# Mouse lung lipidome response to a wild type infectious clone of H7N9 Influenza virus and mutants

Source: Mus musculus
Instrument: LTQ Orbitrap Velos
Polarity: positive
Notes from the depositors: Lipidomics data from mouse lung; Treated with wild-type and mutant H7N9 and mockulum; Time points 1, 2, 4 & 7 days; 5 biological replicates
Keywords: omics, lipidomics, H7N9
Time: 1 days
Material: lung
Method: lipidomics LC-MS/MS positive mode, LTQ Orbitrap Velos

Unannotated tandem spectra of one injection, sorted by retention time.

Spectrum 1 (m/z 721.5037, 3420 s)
184.0722:100 185.0759:26 186.0765:13 598.5502:10

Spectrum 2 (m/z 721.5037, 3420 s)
183.9908:100 598.6030:52 185.0243:27 581.6653:12 185.9519:11

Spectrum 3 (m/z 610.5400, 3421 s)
355.0682:100 283.2618:23 221.0833:21 285.0080:16 299.0605:15 149.0441:10 281.0499:10 239.0938:10 415.0348:9 400.9833:7 418.9937:4

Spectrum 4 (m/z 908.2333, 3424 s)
355.0680:100 285.0080:39 359.0266:38 299.0605:33 305.9789:31 341.0164:24 281.0492:24 223.0618:14 225.0421:12 184.0724:11 149.0446:11 429.0856:7 266.9975:5

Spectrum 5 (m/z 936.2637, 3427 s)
917.7727:100 639.6522:77 918.5687:72 876.7238:56 877.7496:34 445.2173:33 355.2982:31 919.2874:27 640.7006:23 371.1496:22 833.8578:21 429.3394:20 652.4205:20 875.7690:19 281.1425:18 653.6361:18 267.2263:15 855.0375:14 629.7745:14 834.6794:13 519.2799:13 654.6960:13

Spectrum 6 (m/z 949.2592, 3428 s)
931.0364:100 931.7358:97 889.7234:43 512.4023:35 683.6527:31 603.4030:24 677.8387:24 637.5626:24 888.7988:23 776.7542:22 790.5652:19 856.5720:19 645.3494:19 809.8364:18 602.5568:17 695.6603:17 786.2108:16 680.6310:16 271.1797:16 499.3820:16 671.6727:16 851.6268:15

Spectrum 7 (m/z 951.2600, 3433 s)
933.0101:100 933.9277:84 888.0447:35 862.9623:29 717.6838:24 667.3790:22 914.8890:20 792.6315:20 870.0123:20 847.7186:19 793.8119:19 447.4282:19 376.0645:18 298.3573:18 315.0779:16 854.0101:16 855.7852:15 624.5327:14 571.6066:14 454.4156:13 701.0796:13 266.2444:13

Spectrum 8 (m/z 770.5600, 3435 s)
629.6276:100 726.6051:16 184.0072:14 711.5759:13 710.6425:11 628.6954:9 727.5898:7 630.2476:4

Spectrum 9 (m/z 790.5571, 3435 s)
184.0722:100 649.5124:14 262.2516:10 185.0759:8 385.2716:7 164.0073:7 186.0767:6 120.9656:4

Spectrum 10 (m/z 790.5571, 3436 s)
605.5780:100 406.3258:27 649.5942:19 747.5686:17 184.0021:13 385.2778:10 772.6570:7 610.6133:5 746.8088:4

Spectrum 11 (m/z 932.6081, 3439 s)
914.8563:100 627.6379:49 873.6700:25 872.7667:25 851.8545:23 869.6560:22 896.6881:15 590.4987:12 915.7294:11 756.8456:10 694.5934:9 644.8890:9 630.3347:9 887.8741:9 856.0568:9 884.6536:8 789.3854:8 634.6053:8 855.0939:8 823.9806:7 399.4389:7 811.6224:7

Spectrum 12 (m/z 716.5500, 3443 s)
378.2646:100 364.2808:38 339.3010:28 698.6294:25 353.3300:12 575.6199:11 379.0069:8
